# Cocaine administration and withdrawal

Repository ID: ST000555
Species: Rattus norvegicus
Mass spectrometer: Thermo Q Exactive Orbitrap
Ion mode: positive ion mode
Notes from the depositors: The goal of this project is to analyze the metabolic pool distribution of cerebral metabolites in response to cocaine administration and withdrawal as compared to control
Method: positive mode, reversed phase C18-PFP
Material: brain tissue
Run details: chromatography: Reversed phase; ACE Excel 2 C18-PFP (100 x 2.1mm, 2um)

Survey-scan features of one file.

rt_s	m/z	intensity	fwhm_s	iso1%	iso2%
158	295.1	5.6e4	3	32	-
158	199.0	5.5e4	6	-	-
158	724.6	5.3e4	2	-	-
158	209.9	4.1e4	6	-	-
158	580.2	4.0e4	4	-	-
158	164.2	3.4e4	7	-	-
158	872.5	2.8e4	3	-	-
158	358.2	2.3e4	3	-	-
159	628.4	5.2e4	2	24	-
159	224.1	3.2e4	6	-	-
159	834.6	4.5e4	4	-	-
159	705.9	2.8e4	2	-	-
159	929.9	2.8e4	2	-	-
159	784.6	4.9e4	3	-	-
159	182.0	3.3e4	7	-	-
159	756.9	2.8e4	3	-	-
159	477.2	2.3e4	4	-	-
160	267.9	9.2e4	2	25	20
160	488.6	8.9e4	2	14	-
160	381.0	2.7e4	3	-	-
160	404.1	2.4e4	6	-	-
160	251.2	8.2e4	2	-	-
160	651.0	6.9e4	4	-	-
160	212.2	6.7e4	3	-	-
160	674.5	3.0e4	2	-	-
161	751.4	8.5e4	2	-	-
161	451.8	7.3e4	2	-	-
161	597.9	3.7e4	2	25	-
161	650.7	3.4e4	3	-	-
161	233.2	3.3e4	4	-	-
161	262.0	2.8e4	3	-	-
161	643.9	2.8e4	1	-	-
161	267.3	2.3e4	2	-	-
161	259.7	5.3e4	2	-	-
161	611.4	2.4e4	5	-	-
161	856.1	2.4e4	3	-	-
161	722.3	5.8e4	2	-	-
161	367.1	5.4e4	2	-	-
161	156.2	4.3e4	2	-	-
161	460.9	4.2e4	2	-	-
161	368.9	4.0e4	2	-	-
161	384.1	2.9e4	3	-	-
161	462.9	2.7e4	2	-	-
161	838.2	2.4e4	3	-	-
162	367.9	9.3e4	2	-	-
162	369.8	4.1e4	3	-	-
162	330.9	3.5e4	3	-	-
162	352.9	3.5e4	2	31	-
162	425.9	3.2e4	2	-	-
162	498.0	3.1e4	2	-	-
162	851.6	2.9e4	3	-	-
162	387.0	2.8e4	2	-	-
162	231.1	8.7e4	3	-	-
162	931.5	7.8e4	2	-	-
162	260.0	5.1e4	4	-	-
162	230.0	4.1e4	4	-	-
162	343.8	3.5e4	3	-	-
162	232.2	3.4e4	4	-	-
162	705.1	2.9e4	2	-	-
162	723.6	2.9e4	3	-	-
162	939.6	2.7e4	4	-	-
162	259.2	2.7e4	5	-	-
162	333.2	2.4e4	2	-	-
162	715.0	2.4e4	7	-	-
162	802.7	2.3e4	3	-	-
163	83.0	3.0e4	7	-	-
163	300.1	2.3e4	5	-	-
163	736.5	2.7e4	2	-	-
163	704.2	2.7e4	3	-	-
163	466.4	2.4e4	2	-	-
163	712.3	2.2e4	2	-	-
163	502.4	5.5e4	4	-	-
163	692.7	3.7e4	2	-	-
163	555.2	2.8e4	2	50	-
164	457.3	5.3e4	2	41	18
164	184.1	3.9e4	9	-	-
164	662.4	3.2e4	2	-	-
164	688.4	2.8e4	1	-	-
164	865.7	2.7e4	3	-	-
164	438.0	5.4e4	3	-	-
164	554.6	4.1e4	2	-	-
164	339.2	3.6e4	2	-	-
164	340.3	2.6e4	2	-	-
164	573.4	2.6e4	3	-	-
164	348.2	2.5e4	2	-	-
165	495.8	9.6e4	3	-	-
165	837.0	7.3e4	3	-	-
165	652.0	4.4e4	2	-	-
165	947.6	3.4e4	3	-	-
165	543.4	3.0e4	4	-	-
165	527.0	2.6e4	3	-	-
165	618.4	4.4e4	3	-	-
165	373.1	4.0e4	4	-	-
165	595.7	3.7e4	2	-	-
165	660.2	3.6e4	3	-	-
165	332.1	3.0e4	7	-	-
165	660.7	4.6e4	4	-	-
165	743.9	4.1e4	3	34	-
165	240.2	4.1e4	2	-	-
165	143.2	3.2e4	45	-	-
165	323.2	3.0e4	2	-	-
165	537.2	2.9e4	6	-	-
165	551.0	2.5e4	4	-	-
166	595.2	6.8e4	3	21	16
166	561.4	3.2e4	8	-	-
166	753.0	2.7e4	5	-	-
166	299.3	2.3e4	3	-	-
166	208.0	2.3e4	9	-	-
166	178.1	9.6e4	2	-	-
167	563.5	8.3e4	2	-	-
167	161.1	8.3e4	3	-	-
167	743.5	3.9e4	5	-	-
167	531.6	2.9e4	5	-	-
167	620.0	2.8e4	2	-	-
167	563.9	7.4e4	4	-	-
167	985.9	6.0e4	3	-	-
167	493.5	5.7e4	3	-	-
167	751.0	4.4e4	5	-	-
167	536.1	3.8e4	7	-	-
167	739.2	3.8e4	2	-	-
167	928.0	2.8e4	2	74	-
167	796.9	2.7e4	3	-	-
168	492.1	9.6e4	2	-	-
168	393.3	4.2e4	2	38	-
168	664.8	3.6e4	3	-	-
168	229.1	2.7e4	2	-	-
168	522.0	2.4e4	2	-	-
168	652.9	2.3e4	6	-	-
168	969.6	8.9e4	2	-	-
168	371.2	5.5e4	2	-	-
168	340.3	5.0e4	2	-	-
168	673.3	4.3e4	1	32	-
168	430.3	3.5e4	3	30	-
168	761.9	3.2e4	2	-	-
168	698.4	5.5e4	2	-	-
168	550.2	4.6e4	5	-	-
168	727.1	4.6e4	2	38	-
168	672.8	4.5e4	2	-	-
168	524.1	4.2e4	5	-	-
168	950.3	3.5e4	4	-	-
168	486.2	3.0e4	4	-	-
168	647.8	3.0e4	3	56	-
168	402.3	2.4e4	2	36	-
169	698.9	7.6e4	2	21	-
169	574.5	4.8e4	3	39	-
169	315.2	4.2e4	2	-	-
169	697.9	4.1e4	4	-	-
169	648.3	3.9e4	3	36	-
169	339.2	3.4e4	3	-	-
169	454.3	3.3e4	3	-	-
169	92.4	2.2e4	6	-	-
169	610.3	4.5e4	3	-	-
169	682.5	3.5e4	3	-	-
169	276.1	2.8e4	2	-	-
169	532.5	2.8e4	3	-	-
169	846.7	2.5e4	3	-	-
169	206.1	2.5e4	7	-	-
169	817.8	2.2e4	3	-	-
170	271.1	4.6e4	2	28	-
170	333.2	4.2e4	2	-	-
170	334.2	3.4e4	2	-	-
170	752.0	8.6e4	2	-	-
170	638.0	6.7e4	4	37	-
170	508.2	6.7e4	4	-	-
170	484.9	4.5e4	3	-	-
170	806.1	3.7e4	2	-	-
170	396.3	2.3e4	2	-	-
170	474.9	2.2e4	4	-	-
170	475.9	6.4e4	2	42	-
170	507.8	6.3e4	3	-	-
170	399.2	5.8e4	2	28	12
170	847.5	2.7e4	3	-	-
171	846.2	7.9e4	3	35	-
171	594.2	6.9e4	3	53	28
171	829.8	4.7e4	4	-	-
171	717.5	3.8e4	4	-	-
171	548.8	3.2e4	5	-	-
171	651.3	3.1e4	5	-	-
171	570.6	9.2e4	4	23	-
171	970.8	7.5e4	3	-	-
171	860.9	7.4e4	3	-	-
171	835.3	4.3e4	2	35	-
171	241.2	3.1e4	2	-	-
171	829.2	2.9e4	3	-	-
171	461.3	2.8e4	4	-	-
172	591.9	8.8e4	2	-	-
172	314.2	7.3e4	2	-	-
172	646.5	4.8e4	4	-	-
172	605.9	4.3e4	3	38	-
172	508.9	4.2e4	2	-	-
172	888.2	4.1e4	4	-	-
172	860.5	4.0e4	5	-	-
172	548.4	3.5e4	1	-	-
172	457.0	3.0e4	2	-	-
172	701.2	2.6e4	2	-	-
172	518.7	2.4e4	2	-	-
172	538.2	2.3e4	7	-	-
172	662.0	2.2e4	6	-	-
172	674.6	7.3e4	3	-	-
172	667.0	5.8e4	4	-	-
172	445.2	5.1e4	3	45	-
172	807.0	3.5e4	2	-	-
172	808.2	3.5e4	2	-	-
172	703.4	2.3e4	2	-	-
173	669.6	8.4e4	3	-	-
173	605.3	4.0e4	2	-	-
173	678.6	3.5e4	2	-	-
173	760.4	3.4e4	3	63	-
173	645.6	3.2e4	4	-	-
173	500.5	2.9e4	4	-	-
173	608.3	2.8e4	4	58	-
173	330.1	2.7e4	4	-	-
173	418.3	2.6e4	2	-	-
173	633.6	2.2e4	4	-	-
173	624.3	9.5e4	4	25	-
173	792.6	7.2e4	3	-	-
173	506.1	5.2e4	2	-	-
173	670.2	4.7e4	4	-	-
173	529.1	3.8e4	2	-	-
173	837.9	3.3e4	3	-	-
173	695.2	3.2e4	3	-	-
173	727.4	3.0e4	6	-	-
173	868.5	2.9e4	2	-	-
173	415.6	2.4e4	3	-	-
173	468.5	7.1e4	2	-	-
173	935.5	4.2e4	2	-	-
173	749.5	2.8e4	3	-	-
173	493.9	2.7e4	3	-	-
173	889.3	2.5e4	3	-	-
174	373.1	4.8e4	4	-	-
174	665.6	3.8e4	4	-	-
174	688.4	3.1e4	8	-	-
174	894.0	3.0e4	2	-	-
174	891.8	2.8e4	8	-	-
174	864.5	2.7e4	6	-	-
174	906.2	2.4e4	4	-	-
174	486.6	1.0e5	2	-	-
174	654.3	9.5e4	1	-	-
174	900.3	8.8e4	3	58	-
174	540.9	8.4e4	3	-	-
174	866.4	6.7e4	3	-	-
174	487.9	6.7e4	2	-	-
174	617.1	6.5e4	3	-	-
174	811.8	5.5e4	3	-	-
174	831.5	5.4e4	2	-	-
174	275.4	4.8e4	2	-	-
174	996.6	2.7e4	6	-	-
174	852.3	2.5e4	6	85	-
174	936.0	2.5e4	5	-	-
174	953.1	2.4e4	3	93	-
174	306.0	2.4e4	3	-	-
174	304.0	2.3e4	4	-	-
175	438.9	9.6e4	2	-	-
175	613.3	4.2e4	3	-	-
175	718.3	3.1e4	3	-	-
175	875.7	3.1e4	2	-	-
175	983.9	3.0e4	6	-	-
175	656.5	2.8e4	2	-	-
175	827.9	2.7e4	4	-	-
175	453.9	2.4e4	2	-	-
175	809.6	2.4e4	9	-	-
175	986.9	2.4e4	3	-	-
175	765.1	2.3e4	5	-	-
175	900.7	1.0e5	3	52	-
175	865.6	8.0e4	4	26	-
175	567.2	7.6e4	4	-	-
175	755.9	4.7e4	3	58	-
175	213.9	4.1e4	2	-	-
175	687.6	3.5e4	8	-	-
175	842.9	3.3e4	2	-	-
175	413.9	3.2e4	3	-	-
175	898.2	2.9e4	6	-	-
175	689.1	2.3e4	4	-	-
175	411.6	2.2e4	2	-	-
175	195.1	1.0e5	36	-	-
175	142.2	8.3e4	2	-	-
175	647.8	6.2e4	2	-	-
175	236.1	4.9e4	2	-	-
175	740.2	4.8e4	3	-	-
175	914.8	4.1e4	2	-	-
175	690.2	3.5e4	4	-	-
175	924.3	3.2e4	2	57	-
175	329.7	2.9e4	2	-	-
175	962.5	2.8e4	3	-	-
175	892.3	2.7e4	6	-	-
175	874.9	2.7e4	7	-	-
175	864.1	2.6e4	3	-	-
175	831.2	2.6e4	10	-	-
175	663.4	2.5e4	4	-	-
175	921.8	2.2e4	2	-	-
175	745.4	2.2e4	6	-	-
176	703.9	4.8e4	3	-	-
176	752.6	4.7e4	3	-	-
176	705.4	4.5e4	3	39	-
176	706.6	4.5e4	3	40	-
176	890.9	4.1e4	2	-	-
176	675.4	3.3e4	2	-	-
176	913.4	2.7e4	3	-	-
176	593.6	2.2e4	4	-	-
176	648.7	6.2e4	4	-	-
176	588.1	4.6e4	3	37	-
176	415.3	4.1e4	2	-	-
176	233.2	3.7e4	4	-	-
176	761.8	3.2e4	2	-	-
176	715.4	2.9e4	6	-	-
176	437.3	2.9e4	2	-	-
176	772.3	2.7e4	2	-	-
176	815.5	2.6e4	3	-	-
176	750.0	2.4e4	3	-	-
176	746.5	2.4e4	4	-	-
176	671.6	2.4e4	2	-	-
176	250.1	2.4e4	4	-	-
177	972.4	5.4e4	4	-	-
177	605.3	4.1e4	2	-	-
177	883.2	3.6e4	2	-	-
177	934.2	3.4e4	3	-	-
177	642.9	3.0e4	4	-	-
177	82.9	2.7e4	11	-	-
177	832.1	2.3e4	6	76	-
177	783.7	2.2e4	5	62	-
177	598.9	9.6e4	2	-	-
177	734.6	9.5e4	2	-	-
177	613.7	9.2e4	2	50	-
177	209.9	6.7e4	15	-	-
177	733.1	6.2e4	4	-	-
177	918.1	6.1e4	2	46	-
177	131.2	2.9e4	58	-	-
177	249.4	2.4e4	3	-	-
177	724.2	9.7e4	3	31	-
177	586.5	6.2e4	3	17	-
177	723.8	6.1e4	3	49	-
177	601.0	5.7e4	5	-	-
177	686.8	5.4e4	2	-	-
177	591.6	5.2e4	3	-	-
177	816.6	4.4e4	4	-	-
177	644.6	4.3e4	2	-	-
177	615.7	3.6e4	3	-	-
177	806.0	3.2e4	4	-	-
177	917.4	3.1e4	3	-	-
177	664.3	2.7e4	4	-	-
177	684.3	2.6e4	9	-	-
177	915.9	2.4e4	4	-	-
177	915.2	2.4e4	2	-	-
177	113.2	2.3e4	30	-	-
177	843.2	2.3e4	7	-	-
178	511.1	9.8e4	3	-	-
178	850.4	3.8e4	4	-	-
178	651.6	3.7e4	2	-	-
178	869.6	2.7e4	2	-	-
178	564.5	2.7e4	3	-	-
178	666.3	2.7e4	2	-	-
178	610.2	2.6e4	3	-	-
178	580.0	2.4e4	3	-	-
178	645.2	2.3e4	6	-	-
178	634.6	2.2e4	2	-	-
178	850.9	8.7e4	3	52	-
178	722.3	5.8e4	4	54	-
178	606.9	5.6e4	4	45	-
178	682.2	5.6e4	3	-	-
178	262.1	3.1e4	2	-	-
178	597.4	2.4e4	2	-	-
179	709.2	1.0e5	2	27	-
179	204.3	5.0e4	7	-	-
179	632.6	4.5e4	4	-	-
179	800.9	4.0e4	4	-	-
179	696.3	3.9e4	2	-	-
179	243.2	2.7e4	2	-	-
179	684.8	2.4e4	5	-	-
179	654.0	2.2e4	3	-	-
179	758.4	9.2e4	4	-	-
179	595.3	8.6e4	4	-	-
179	971.4	3.7e4	2	-	-
179	813.7	3.1e4	5	-	-
179	699.5	2.7e4	5	-	-
179	259.9	2.3e4	3	-	-
179	909.7	8.0e4	3	-	-
179	279.2	7.5e4	2	-	-
179	532.0	5.7e4	2	-	-
179	280.2	5.1e4	2	31	-
180	216.1	7.8e4	3	-	-
180	786.2	6.3e4	3	52	-
180	583.4	5.7e4	3	-	-
180	333.1	3.1e4	2	-	-
180	712.1	2.4e4	3	-	-
180	747.2	2.2e4	4	64	-
180	590.2	9.0e4	2	-	-
180	237.1	6.8e4	2	-	-
180	786.9	4.5e4	4	-	-
180	206.2	3.1e4	7	-	-
180	611.5	3.1e4	3	-	-
180	793.2	2.6e4	4	-	-
180	841.6	2.5e4	3	-	-
180	318.2	2.2e4	2	-	-
180	317.3	2.2e4	3	-	-
181	346.2	8.5e4	2	-	-
181	347.2	6.2e4	2	-	-
181	212.3	4.4e4	6	-	-
181	692.6	4.2e4	2	-	-
181	617.3	3.3e4	2	34	-
181	348.2	3.2e4	2	-	-
